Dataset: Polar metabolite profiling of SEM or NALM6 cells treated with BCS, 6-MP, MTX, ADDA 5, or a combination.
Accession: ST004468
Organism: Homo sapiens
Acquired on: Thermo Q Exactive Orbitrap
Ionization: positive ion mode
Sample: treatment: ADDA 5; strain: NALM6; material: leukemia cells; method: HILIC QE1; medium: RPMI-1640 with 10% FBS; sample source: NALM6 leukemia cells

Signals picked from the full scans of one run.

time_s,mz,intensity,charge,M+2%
479,131.085,1.0e5,-,-
479,167.154,1.0e5,-,-
479,282.132,9.0e4,-,-
479,452.246,8.7e4,-,-
479,207.097,8.6e4,-,-
479,301.139,8.6e4,-,-
479,118.065,8.2e4,-,-
479,411.049,7.3e4,-,-
479,254.120,6.0e4,-,-
481,151.086,8.3e4,-,-
481,149.083,7.3e4,-,-
482,169.058,7.2e5,-,-
482,191.040,1.4e5,-,-
482,507.260,1.1e5,-,-
482,260.185,1.0e5,-,-
482,370.273,1.0e5,-,-
482,210.196,7.3e4,-,-
482,178.159,6.7e4,-,-
484,169.986,1.8e5,-,-
484,151.048,1.3e5,-,-
486,419.112,8.4e4,-,-
486,152.070,7.9e4,-,-
487,147.070,7.1e5,-,-
487,124.093,5.9e5,-,-
487,72.068,3.4e5,-,-
487,147.085,3.4e5,-,-
487,167.048,2.1e5,-,-
487,221.003,1.2e5,-,-
487,195.135,1.0e5,-,-
487,72.044,6.3e4,-,-
489,130.045,5.7e5,-,-
489,201.050,5.4e5,-,-
489,132.054,4.9e5,-,-
489,250.111,4.7e5,-,-
489,130.046,4.6e5,-,-
489,148.004,4.4e5,-,-
489,251.036,4.3e5,-,-
489,110.027,3.3e5,-,-
489,183.040,3.2e5,-,-
489,172.079,2.5e5,-,-
489,143.056,2.1e5,-,-
489,473.119,1.8e5,-,-
489,130.089,1.6e5,-,-
489,108.011,1.5e5,-,-
489,398.033,1.4e5,-,-
489,344.075,1.3e5,-,-
489,202.108,1.2e5,-,-
489,100.082,1.1e5,-,-
490,362.107,1.0e5,-,-
490,99.068,1.0e5,-,-
490,147.064,9.9e4,-,-
492,145.060,1.1e5,-,-
494,85.076,1.6e5,-,-
494,353.071,1.6e5,-,-
494,352.059,1.2e5,-,-
495,219.061,6.2e5,-,-
495,149.080,6.2e5,-,-
495,147.083,5.9e5,-,-
495,277.102,3.5e5,-,-
495,219.097,2.7e5,-,-
495,189.087,1.6e5,-,-
495,168.084,1.3e5,-,-
495,152.016,1.2e5,-,-
495,171.040,1.2e5,-,-
495,476.069,1.1e5,-,-
495,159.028,1.0e5,-,-
495,399.033,8.8e4,-,-
495,163.071,8.8e4,-,-
497,144.982,7.2e5,-,-
497,360.060,6.9e5,-,-
497,88.076,4.8e5,-,-
497,209.076,4.8e5,-,-
497,130.054,4.2e5,-,-
497,537.041,4.0e5,-,-
497,365.105,3.5e5,-,-
497,275.087,3.5e5,-,-
497,190.071,3.4e5,-,-
497,626.978,3.4e5,-,-
497,148.082,3.1e5,-,-
497,95.013,3.0e5,-,-
497,308.097,2.8e5,-,-
497,377.087,2.6e5,-,-
497,788.614,2.2e5,-,-
497,235.092,2.1e5,-,-
497,106.086,2.0e5,-,-
497,364.123,1.9e5,-,-
497,311.050,1.7e5,-,-
497,323.108,1.4e5,-,-
497,486.071,1.2e5,-,-
497,391.017,1.2e5,-,-
497,271.044,1.2e5,-,-
497,472.129,1.2e5,-,-
497,456.059,1.2e5,-,-
497,187.023,1.2e5,-,-
497,377.029,1.2e5,-,-
497,517.129,1.2e5,-,-
497,147.091,1.2e5,-,-
497,182.045,1.1e5,-,-
497,261.071,1.1e5,-,-
497,335.108,1.1e5,-,-
